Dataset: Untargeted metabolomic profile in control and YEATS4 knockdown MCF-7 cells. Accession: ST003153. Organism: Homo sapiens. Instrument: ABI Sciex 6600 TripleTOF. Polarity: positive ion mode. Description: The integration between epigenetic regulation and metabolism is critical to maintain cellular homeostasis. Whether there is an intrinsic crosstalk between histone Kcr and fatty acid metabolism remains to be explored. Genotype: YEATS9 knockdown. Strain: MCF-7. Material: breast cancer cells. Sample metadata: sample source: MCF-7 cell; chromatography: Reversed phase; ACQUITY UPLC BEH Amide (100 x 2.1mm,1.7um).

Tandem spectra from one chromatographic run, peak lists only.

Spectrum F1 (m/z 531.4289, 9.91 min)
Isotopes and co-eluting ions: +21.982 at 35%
105.003 1.000
73.031 0.227
85.102 0.227
345.224 0.192
123.016 0.180
57.071 0.122
71.087 0.122
97.102 0.098
111.118 0.098
113.133 0.071
273.194 0.071
99.122 0.055
291.202 0.055
69.072 0.043
177.023 0.043
513.865 0.043

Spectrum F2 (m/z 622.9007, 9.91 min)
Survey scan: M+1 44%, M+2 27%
604.883 1.000
622.895 0.929
508.891 0.494
526.910 0.494
344.955 0.376
76.982 0.247
104.001 0.247
386.904 0.247
404.908 0.247
517.433 0.247
547.219 0.247
586.897 0.247
179.219 0.129
184.799 0.129
185.065 0.129
186.853 0.129
196.160 0.129
199.239 0.129
200.035 0.129
212.120 0.129
213.030 0.129
225.946 0.129
228.276 0.129
232.219 0.129
239.222 0.129
294.973 0.129
323.724 0.129
328.063 0.129

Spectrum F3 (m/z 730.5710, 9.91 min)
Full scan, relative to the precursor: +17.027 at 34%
184.080 1.000
730.562 0.861
252.210 0.208
264.754 0.208
284.325 0.208
549.542 0.208
606.806 0.208
632.808 0.208
676.816 0.208
713.587 0.208
176.052 0.109
181.155 0.109
194.056 0.109
198.199 0.109
208.866 0.109
211.092 0.109
261.998 0.109
267.011 0.109
269.700 0.109
274.131 0.109
281.203 0.109
286.145 0.109
287.147 0.109
288.167 0.109
295.767 0.109
307.953 0.109
555.541 0.109
556.240 0.109

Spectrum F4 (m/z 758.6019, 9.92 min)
184.081 1.000
281.064 0.791
503.122 0.791
429.110 0.478
191.943 0.313
194.889 0.313
250.187 0.313
282.064 0.313
296.113 0.313
299.076 0.313
341.033 0.313
355.088 0.313
386.727 0.313
430.109 0.313
484.494 0.313
504.122 0.313
564.875 0.313
722.818 0.313
177.987 0.164
180.001 0.164
181.988 0.164
211.106 0.164
220.921 0.164
221.097 0.164
225.811 0.164
377.273 0.164
381.738 0.164
426.784 0.164

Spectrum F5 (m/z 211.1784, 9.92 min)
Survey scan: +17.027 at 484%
59.050 1.000
60.053 0.656
107.086 0.656
107.867 0.656
122.099 0.656
148.078 0.656
184.097 0.656
194.087 0.656
55.055 0.344
61.962 0.344
65.044 0.344
79.055 0.344
80.053 0.344
81.076 0.344
83.086 0.344
84.083 0.344
85.068 0.344
86.039 0.344
87.044 0.344
90.059 0.344
95.086 0.344
99.887 0.344
101.882 0.344
102.901 0.344
104.036 0.344
105.038 0.344
108.036 0.344
109.045 0.344

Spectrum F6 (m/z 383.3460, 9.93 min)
66.076 1.000
86.095 1.000
89.915 1.000
109.108 1.000
165.023 1.000
175.123 1.000
176.147 1.000
182.087 1.000
230.184 1.000
276.956 1.000
285.330 1.000
343.743 1.000
348.307 1.000
354.890 1.000
365.341 1.000
153.837 0.524
155.031 0.524
156.952 0.524
161.182 0.524
163.078 0.524
171.129 0.524
225.083 0.524
228.078 0.524
229.204 0.524
230.993 0.524
235.958 0.524
237.268 0.524
237.870 0.524

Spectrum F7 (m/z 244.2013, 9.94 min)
112.053 1.000
55.054 0.667
69.075 0.667
77.058 0.667
81.071 0.667
84.047 0.667
97.107 0.667
107.087 0.667
121.101 0.667
164.091 0.667
219.110 0.667
44.013 0.333
52.904 0.333
57.072 0.333
67.056 0.333
71.048 0.333
82.954 0.333
86.064 0.333
91.057 0.333
91.943 0.333
93.072 0.333
95.096 0.333
98.076 0.333
99.084 0.333
100.075 0.333
116.927 0.333
126.022 0.333
135.089 0.333

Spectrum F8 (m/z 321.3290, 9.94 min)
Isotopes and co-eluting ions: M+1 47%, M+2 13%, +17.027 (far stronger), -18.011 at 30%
49.060 1.000
83.092 1.000
149.026 1.000
206.093 1.000
227.758 1.000
243.934 1.000
111.117 0.500
111.893 0.500
128.072 0.500
134.022 0.500
135.077 0.500
136.880 0.500
137.825 0.500
138.071 0.500
140.133 0.500
155.185 0.500
156.015 0.500
156.167 0.500
156.865 0.500
162.886 0.500
164.129 0.500
171.095 0.500
190.903 0.500
200.988 0.500
211.045 0.500
216.143 0.500
219.187 0.500
221.168 0.500

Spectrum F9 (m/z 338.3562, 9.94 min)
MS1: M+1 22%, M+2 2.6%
83.089 1.000
69.072 0.797
71.087 0.767
97.105 0.705
57.071 0.520
85.103 0.497
109.105 0.486
111.120 0.465
95.086 0.357
128.110 0.331
81.072 0.330
114.095 0.318
67.055 0.289
135.121 0.277
100.077 0.259
107.090 0.249
121.101 0.245
149.139 0.242
93.070 0.194
86.061 0.176
125.101 0.131
55.053 0.122
43.057 0.105
101.062 0.105
163.151 0.105
177.171 0.105
303.319 0.105
338.352 0.105

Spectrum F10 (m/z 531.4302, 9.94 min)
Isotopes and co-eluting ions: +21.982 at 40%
105.003 1.000
345.229 0.256
71.089 0.156
73.035 0.117
85.106 0.117
113.141 0.117
123.019 0.117
47.971 0.078
57.072 0.078
69.074 0.078
97.105 0.078
111.123 0.078
157.803 0.078
163.153 0.078
256.187 0.078
273.203 0.078
363.236 0.078
418.443 0.078
142.127 0.039
144.935 0.039
155.077 0.039
167.121 0.039
169.198 0.039
182.125 0.039
303.302 0.039
309.892 0.039
311.785 0.039
315.157 0.039

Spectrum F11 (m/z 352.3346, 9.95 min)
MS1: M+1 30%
95.089 1.000
282.174 1.000
69.073 0.778
81.072 0.778
87.047 0.778
67.056 0.611
79.055 0.611
83.087 0.611
97.105 0.611
101.063 0.611
149.029 0.611
243.063 0.611
255.811 0.611
334.190 0.611
101.960 0.389
102.090 0.389
109.107 0.389
110.063 0.389
110.897 0.389
111.081 0.389
120.012 0.389
128.030 0.389
128.980 0.389
132.045 0.389
140.010 0.389
141.091 0.389
151.809 0.389
155.005 0.389

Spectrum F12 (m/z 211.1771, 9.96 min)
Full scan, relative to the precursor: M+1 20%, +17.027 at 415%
194.079 1.000
59.051 0.609
67.056 0.457
70.068 0.457
101.958 0.457
109.073 0.457
43.057 0.304
44.049 0.304
53.047 0.304
55.057 0.304
56.052 0.304
57.074 0.304
60.053 0.304
72.080 0.304
82.068 0.304
85.029 0.304
88.053 0.304
93.076 0.304
95.052 0.304
108.042 0.304
124.076 0.304
125.099 0.304
151.124 0.304
166.094 0.304
167.064 0.304
168.165 0.304
176.087 0.304
180.227 0.304

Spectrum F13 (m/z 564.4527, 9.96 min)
120.998 1.000
342.920 0.800
193.019 0.600
88.980 0.400
99.043 0.400
104.954 0.400
105.074 0.400
141.966 0.400
142.977 0.400
164.919 0.400
177.111 0.400
234.862 0.400
245.719 0.400
273.026 0.400
277.000 0.400
279.231 0.400
298.891 0.400
301.328 0.400
309.286 0.400
310.746 0.400
331.099 0.400
361.259 0.400
364.850 0.400
379.240 0.400
394.674 0.400
399.339 0.400
422.059 0.400
441.356 0.400

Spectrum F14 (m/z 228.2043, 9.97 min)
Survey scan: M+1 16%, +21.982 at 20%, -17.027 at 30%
95.091 1.000
109.107 0.667
116.900 0.667
55.044 0.333
67.060 0.333
71.021 0.333
81.078 0.333
83.087 0.333
91.092 0.333
93.069 0.333
176.821 0.333
145.906 0.286
149.992 0.286
150.172 0.286
153.870 0.286
154.914 0.286
156.809 0.286
157.040 0.286
158.028 0.286
158.148 0.286
159.139 0.286
161.924 0.286
164.827 0.286
165.076 0.286
165.860 0.286
166.089 0.286
167.150 0.286
170.178 0.286

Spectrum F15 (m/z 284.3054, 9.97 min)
136.064 1.000
152.061 0.750
284.306 0.750
43.003 0.250
57.071 0.250
113.020 0.250
119.032 0.250
127.964 0.250
133.094 0.250
135.012 0.250
179.152 0.250
188.794 0.250
202.038 0.250
224.807 0.250
227.285 0.250
228.988 0.250
244.850 0.250
184.038 0.214
184.175 0.214
188.048 0.214
189.906 0.214
190.958 0.214
192.238 0.214
193.972 0.214
194.934 0.214
195.120 0.214
199.191 0.214
200.107 0.214

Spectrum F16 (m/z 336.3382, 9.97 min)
61.017 1.000
83.087 1.000
89.066 1.000
104.124 1.000
125.902 1.000
284.308 1.000
40.910 0.500
54.001 0.500
55.037 0.500
57.036 0.500
58.996 0.500
95.088 0.500
101.064 0.500
107.086 0.500
115.988 0.500
117.946 0.500
123.853 0.500
134.044 0.500
135.117 0.500
138.984 0.500
141.182 0.500
147.007 0.500
147.119 0.500
153.073 0.500
173.188 0.500
178.984 0.500
181.142 0.500
181.873 0.500

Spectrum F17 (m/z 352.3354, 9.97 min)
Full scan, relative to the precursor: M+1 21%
50.070 1.000
71.083 1.000
95.088 1.000
177.176 1.000
334.180 1.000
101.065 0.500
102.092 0.500
107.093 0.500
111.043 0.500
114.939 0.500
118.065 0.500
123.038 0.500
128.089 0.500
133.988 0.500
134.986 0.500
141.127 0.500
144.996 0.500
149.847 0.500
165.155 0.500
171.105 0.500
171.793 0.500
175.095 0.500
176.967 0.500
181.204 0.500
182.085 0.500
182.951 0.500
186.018 0.500
201.020 0.500

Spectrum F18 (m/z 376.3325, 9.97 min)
354.962 1.000
99.046 0.500
101.903 0.500
102.103 0.500
111.955 0.500
121.091 0.500
126.016 0.500
129.087 0.500
132.131 0.500
132.961 0.500
136.048 0.500
145.103 0.500
148.878 0.500
155.089 0.500
163.795 0.500
168.860 0.500
170.985 0.500
190.096 0.500
203.789 0.500
206.063 0.500
224.068 0.500
231.192 0.500
231.906 0.500
242.908 0.500
249.743 0.500
250.219 0.500
251.098 0.500
253.066 0.500

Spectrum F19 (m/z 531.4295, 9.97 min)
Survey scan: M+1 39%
105.003 1.000
73.031 0.284
85.103 0.213
97.103 0.213
123.018 0.213
71.084 0.142
83.090 0.142
111.121 0.142
113.138 0.142
177.031 0.142
345.232 0.142
426.846 0.142
129.036 0.071
142.088 0.071
145.048 0.071
149.825 0.071
159.006 0.071
165.908 0.071
169.204 0.071
199.227 0.071
210.970 0.071
257.796 0.071
258.103 0.071
271.779 0.071
291.224 0.071
303.954 0.071
307.113 0.071
325.824 0.071

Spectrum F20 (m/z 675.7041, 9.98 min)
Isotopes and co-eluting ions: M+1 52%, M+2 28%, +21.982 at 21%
338.360 1.000
161.990 0.500
188.847 0.500
321.322 0.500
513.292 0.500
117.940 0.250
126.005 0.250
133.092 0.250
171.015 0.250
172.924 0.250
176.143 0.250
202.984 0.250
205.190 0.250
214.094 0.250
230.014 0.250
301.853 0.250
307.249 0.250
311.297 0.250
314.980 0.250
328.300 0.250
329.105 0.250
329.878 0.250
331.818 0.250
333.307 0.250
369.844 0.250
380.254 0.250
444.344 0.250
452.029 0.250

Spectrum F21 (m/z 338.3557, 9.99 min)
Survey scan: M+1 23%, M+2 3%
83.087 1.000
69.070 0.814
97.102 0.754
57.071 0.660
71.087 0.595
81.071 0.452
95.088 0.446
111.118 0.388
121.105 0.353
55.055 0.335
135.121 0.331
149.139 0.331
100.078 0.279
109.102 0.279
85.103 0.253
114.093 0.251
128.109 0.249
93.072 0.247
125.101 0.216
107.089 0.170
123.119 0.169
338.358 0.165
67.057 0.164
86.061 0.164
139.117 0.153
43.055 0.147
303.315 0.123
163.155 0.108

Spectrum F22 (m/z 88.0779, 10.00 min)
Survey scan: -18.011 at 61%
43.019 1.000
46.065 0.241
42.034 0.127
44.051 0.107
88.077 0.094
56.051 0.061
60.047 0.053
70.066 0.044
45.034 0.040
41.039 0.033

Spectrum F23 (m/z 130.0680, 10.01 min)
130.069 1.000
41.039 0.387
84.045 0.313
70.067 0.274
103.055 0.248
56.051 0.235
77.040 0.171
43.055 0.135
57.071 0.103
60.044 0.103
44.052 0.068
62.063 0.068
105.047 0.068
128.051 0.068
45.035 0.035
52.019 0.035
53.042 0.035
58.075 0.035
64.084 0.035
65.956 0.035
67.037 0.035
69.038 0.035
69.908 0.035
70.902 0.035
71.048 0.035
72.042 0.035
75.016 0.035
78.989 0.035

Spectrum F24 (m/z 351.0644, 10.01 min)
333.189 1.000
101.073 0.792
59.062 0.604
60.044 0.396
123.021 0.396
207.231 0.396
247.293 0.396
281.229 0.396
315.175 0.396
135.139 0.208
136.002 0.208
140.167 0.208
143.994 0.208
146.899 0.208
147.128 0.208
148.087 0.208
149.029 0.208
149.134 0.208
149.987 0.208
153.015 0.208
154.011 0.208
160.855 0.208
167.137 0.208
168.100 0.208
168.844 0.208
170.002 0.208
170.923 0.208
172.164 0.208

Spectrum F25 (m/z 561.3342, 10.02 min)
534.327 1.000
517.299 0.677
489.298 0.523
311.213 0.169
49.944 0.108
54.926 0.108
60.058 0.108
152.045 0.108
174.150 0.108
200.775 0.108
234.990 0.108
252.273 0.108
261.919 0.108
271.288 0.108
293.202 0.108
296.820 0.108
299.976 0.108
307.271 0.108
308.701 0.108
332.900 0.108
358.032 0.108
359.808 0.108
368.993 0.108
377.068 0.108
385.361 0.108
396.836 0.108
412.329 0.108
416.096 0.108

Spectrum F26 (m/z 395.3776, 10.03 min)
395.376 1.000
377.371 0.720
95.087 0.440
109.101 0.440
61.086 0.280
66.073 0.280
77.994 0.280
85.069 0.280
93.924 0.280
105.073 0.280
121.103 0.280
135.120 0.280
145.099 0.280
147.085 0.280
149.098 0.280
162.130 0.280
164.128 0.280
175.845 0.280
190.958 0.280
194.095 0.280
220.020 0.280
232.020 0.280
240.130 0.280
247.963 0.280
269.287 0.280
274.038 0.280
276.966 0.280
286.819 0.280

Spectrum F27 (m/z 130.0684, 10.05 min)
130.069 1.000
103.054 0.322
84.046 0.258
41.040 0.148
77.039 0.143
70.068 0.063
56.054 0.052
42.033 0.042
43.019 0.042
51.023 0.042
128.051 0.042
44.055 0.031
57.071 0.031
102.095 0.031
53.041 0.021
60.045 0.021
67.058 0.021
73.053 0.021
85.033 0.021
45.034 0.010
46.066 0.010
48.936 0.010
55.020 0.010
63.973 0.010
66.029 0.010
68.997 0.010
70.909 0.010
71.050 0.010

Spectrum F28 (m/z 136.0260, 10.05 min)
119.038 1.000
136.025 0.611
109.013 0.469
92.027 0.257
65.040 0.223
91.057 0.157
77.040 0.125
67.032 0.093
94.044 0.085
68.982 0.031
93.060 0.031
121.092 0.031

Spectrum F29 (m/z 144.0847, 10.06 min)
144.085 1.000
70.066 0.472
56.050 0.222
103.061 0.222
41.041 0.146
43.055 0.146
57.032 0.146
58.067 0.146
81.069 0.146
109.010 0.146
113.033 0.146
115.061 0.146
117.076 0.146
119.044 0.146
128.055 0.146
129.047 0.146
136.031 0.146
47.970 0.076
53.038 0.076
55.052 0.076
59.076 0.076
59.990 0.076
60.932 0.076
65.041 0.076
67.042 0.076
68.052 0.076
68.990 0.076
70.935 0.076

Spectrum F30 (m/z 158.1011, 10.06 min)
46.029 1.000
57.071 0.868
41.040 0.854
143.078 0.780
99.058 0.618
55.054 0.471
70.070 0.471
42.035 0.309
44.053 0.309
67.054 0.309
82.071 0.309
91.056 0.309
102.098 0.309
115.053 0.309
130.068 0.309
40.910 0.162
43.019 0.162
62.024 0.162
69.074 0.162
81.047 0.162
83.054 0.162
84.070 0.162
85.097 0.162
95.085 0.162
98.098 0.162
100.080 0.162
103.063 0.162
104.037 0.162

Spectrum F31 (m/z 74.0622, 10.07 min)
43.019 1.000
42.034 0.651
46.065 0.552
44.051 0.450
56.051 0.225
74.062 0.193
58.031 0.191
59.037 0.072
57.035 0.045
41.027 0.035

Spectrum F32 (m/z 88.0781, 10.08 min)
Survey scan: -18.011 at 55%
43.019 1.000
42.034 0.259
46.068 0.220
56.052 0.090
41.041 0.054
60.045 0.054
44.053 0.036
58.033 0.036
70.067 0.036
73.054 0.036
88.081 0.036

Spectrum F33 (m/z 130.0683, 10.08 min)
130.069 1.000
103.057 0.245
77.041 0.192
41.041 0.167
84.048 0.102
56.050 0.087
57.070 0.069
70.064 0.069
43.018 0.052
102.046 0.052
44.014 0.035
64.995 0.035
128.050 0.035
42.033 0.017
60.029 0.017
62.045 0.017
63.008 0.017
68.050 0.017
71.015 0.017
72.040 0.017
73.059 0.017
74.009 0.017
88.056 0.017
92.089 0.017
99.015 0.017
101.037 0.017
106.059 0.017
118.150 0.017

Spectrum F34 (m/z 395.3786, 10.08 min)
290.086 1.000
377.374 1.000
69.017 0.500
71.088 0.500
74.035 0.500
84.075 0.500
95.099 0.500
102.090 0.500
109.079 0.500
115.077 0.500
119.127 0.500
129.012 0.500
130.071 0.500
149.105 0.500
159.927 0.500
162.965 0.500
168.966 0.500
169.202 0.500
170.836 0.500
182.054 0.500
199.159 0.500
200.787 0.500
211.119 0.500
252.045 0.500
253.204 0.500
265.289 0.500
268.828 0.500
277.127 0.500

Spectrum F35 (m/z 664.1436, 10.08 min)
428.051 1.000
608.410 0.639
524.081 0.516
136.067 0.323
542.086 0.312
551.339 0.269
232.086 0.215
552.349 0.215
487.797 0.161
496.289 0.161
607.412 0.161
97.031 0.108
154.055 0.108
244.841 0.108
444.110 0.108
525.900 0.108
664.135 0.108
165.007 0.054
176.048 0.054
221.147 0.054
225.845 0.054
241.109 0.054
247.733 0.054
250.094 0.054
253.979 0.054
275.335 0.054
279.102 0.054
312.379 0.054

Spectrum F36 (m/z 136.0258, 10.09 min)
119.038 1.000
136.025 0.881
109.014 0.546
92.027 0.279
65.039 0.148
77.041 0.139
91.056 0.120
94.041 0.100
67.031 0.092

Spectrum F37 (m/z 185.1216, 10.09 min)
87.101 1.000
55.055 0.750
59.028 0.750
98.985 0.750
125.005 0.750
141.035 0.750
43.022 0.500
57.070 0.500
68.027 0.500
69.073 0.500
70.070 0.500
72.077 0.500
79.055 0.500
81.072 0.500
93.075 0.500
97.041 0.500
101.075 0.500
101.951 0.500
109.083 0.500
111.087 0.500
112.073 0.500
119.043 0.500
121.088 0.500
124.116 0.500
126.008 0.500
129.065 0.500
136.063 0.500
143.134 0.500

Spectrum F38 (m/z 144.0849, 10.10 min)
144.086 1.000
70.067 0.129
77.039 0.129
91.057 0.129
103.054 0.129
115.056 0.129
117.074 0.129
43.020 0.097
56.052 0.097
113.033 0.097
128.048 0.097
41.039 0.065
44.012 0.065
57.035 0.065
81.048 0.065
98.061 0.065
116.058 0.065
129.059 0.065
136.115 0.065
142.068 0.065
49.052 0.032
53.040 0.032
55.060 0.032
58.064 0.032
59.052 0.032
64.002 0.032
65.027 0.032
85.027 0.032

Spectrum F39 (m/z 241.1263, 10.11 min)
223.986 1.000
196.966 0.694
214.004 0.328
73.031 0.261
178.094 0.261
91.055 0.157
93.076 0.157
99.016 0.157
107.090 0.157
150.092 0.157
223.055 0.157
69.072 0.104
70.065 0.104
81.075 0.104
85.068 0.104
112.122 0.104
121.106 0.104
151.073 0.104
166.167 0.104
168.105 0.104
111.093 0.052
114.916 0.052
115.047 0.052
117.059 0.052
117.853 0.052
119.064 0.052
120.115 0.052
120.910 0.052

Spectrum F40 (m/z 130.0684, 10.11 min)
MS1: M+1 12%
130.069 1.000
103.056 0.321
84.046 0.145
70.066 0.140
77.040 0.120
41.040 0.099
56.049 0.074
128.051 0.059
44.014 0.044
57.071 0.044
42.035 0.030
43.019 0.030
51.025 0.030
55.056 0.030
100.073 0.030
46.999 0.015
50.016 0.015
52.945 0.015
53.985 0.015
58.067 0.015
60.046 0.015
60.938 0.015
61.986 0.015
64.942 0.015
67.058 0.015
68.014 0.015
69.031 0.015
71.016 0.015

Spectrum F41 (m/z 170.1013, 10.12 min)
93.060 1.000
92.052 0.378
170.101 0.160
124.092 0.123
152.066 0.098
66.047 0.074
83.064 0.074
96.046 0.074
43.019 0.049
44.053 0.049
55.055 0.049
56.055 0.049
57.074 0.049
65.043 0.049
68.052 0.049
70.066 0.049
72.085 0.049
81.071 0.049
97.033 0.049
107.061 0.049
130.076 0.049
137.155 0.049
153.078 0.049
155.093 0.049

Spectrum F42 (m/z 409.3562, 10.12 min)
121.102 1.000
153.069 1.000
181.000 1.000
208.081 1.000
228.225 1.000
317.239 1.000
114.066 0.500
119.884 0.500
121.971 0.500
125.839 0.500
134.135 0.500
135.074 0.500
147.118 0.500
149.095 0.500
155.072 0.500
166.197 0.500
167.094 0.500
170.099 0.500
183.111 0.500
195.085 0.500
197.766 0.500
198.874 0.500
199.898 0.500
201.210 0.500
217.233 0.500
224.775 0.500
230.754 0.500
231.015 0.500

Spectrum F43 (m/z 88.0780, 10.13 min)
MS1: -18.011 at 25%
43.019 1.000
60.045 0.288
46.066 0.245
42.034 0.165
56.049 0.124
41.040 0.056
44.052 0.056
58.030 0.034
70.068 0.034
73.054 0.034
88.081 0.034

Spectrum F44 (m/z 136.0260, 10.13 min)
119.038 1.000
136.025 0.863
109.013 0.568
92.027 0.223
65.041 0.176
77.041 0.110
67.029 0.108
91.057 0.108
94.042 0.103
93.060 0.033
121.092 0.033

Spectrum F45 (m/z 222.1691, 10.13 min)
87.047 1.000
207.146 0.825
43.017 0.306
179.112 0.155
57.074 0.102
59.050 0.102
60.043 0.102
89.063 0.102
98.978 0.102
105.035 0.102
108.906 0.102
110.034 0.102
119.043 0.102
123.078 0.102
136.026 0.102
147.087 0.102
151.075 0.102
163.128 0.102
165.098 0.102
106.068 0.053
109.008 0.053
111.043 0.053
112.049 0.053
118.021 0.053
120.023 0.053
120.857 0.053
121.078 0.053
125.005 0.053

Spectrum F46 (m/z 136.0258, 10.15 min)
136.025 1.000
119.037 0.915
109.013 0.567
65.039 0.239
92.025 0.211
77.040 0.125
67.029 0.115
94.041 0.107
91.059 0.092
93.056 0.034

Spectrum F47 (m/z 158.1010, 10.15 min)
158.102 1.000
41.040 0.203
46.029 0.203
57.073 0.114
102.093 0.114
103.056 0.114
115.061 0.114
130.071 0.114
143.078 0.114
43.018 0.075
67.055 0.075
70.068 0.075
81.039 0.075
83.089 0.075
84.087 0.075
95.083 0.075
111.080 0.075
119.038 0.075
136.072 0.075
44.013 0.039
55.060 0.039
86.096 0.039
87.038 0.039
87.873 0.039
88.061 0.039
89.041 0.039
91.064 0.039
93.061 0.039

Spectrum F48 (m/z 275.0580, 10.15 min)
275.058 1.000
81.072 0.461
78.988 0.352
84.045 0.352
198.936 0.352
69.953 0.231
72.085 0.231
80.075 0.231
151.026 0.231
181.901 0.231
195.099 0.231
211.086 0.231
246.090 0.231
258.155 0.231
273.280 0.231
127.083 0.121
133.047 0.121
133.862 0.121
135.092 0.121
137.058 0.121
138.063 0.121
141.048 0.121
141.973 0.121
146.879 0.121
152.035 0.121
153.970 0.121
154.876 0.121
155.091 0.121

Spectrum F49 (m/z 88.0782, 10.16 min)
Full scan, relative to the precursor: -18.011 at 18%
43.019 1.000
46.067 0.280
42.034 0.172
56.050 0.099
60.046 0.084
88.078 0.046

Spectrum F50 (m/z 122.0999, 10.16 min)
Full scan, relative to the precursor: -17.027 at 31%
122.101 1.000
107.076 0.550
106.069 0.407
56.050 0.393
41.039 0.343
57.036 0.322
93.060 0.293
77.040 0.250
53.040 0.200
62.931 0.200
66.048 0.200
79.057 0.200
95.062 0.200
80.049 0.150
94.067 0.150
40.029 0.100
42.033 0.100
44.058 0.100
54.035 0.100
67.031 0.100
78.037 0.100
82.066 0.100
92.055 0.100
41.926 0.050
43.055 0.050
45.028 0.050
46.899 0.050
47.001 0.050

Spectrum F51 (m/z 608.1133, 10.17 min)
204.093 1.000
186.082 0.345
562.907 0.203
563.904 0.168
138.060 0.124
144.070 0.097
168.071 0.097
309.292 0.097
525.930 0.097
535.913 0.097
552.353 0.097
80.964 0.062
89.062 0.062
93.065 0.062
95.089 0.062
117.152 0.062
126.065 0.062
131.162 0.062
172.116 0.062
177.120 0.062
252.132 0.062
254.304 0.062
293.806 0.062
329.403 0.062
330.330 0.062
331.880 0.062
340.919 0.062
349.691 0.062
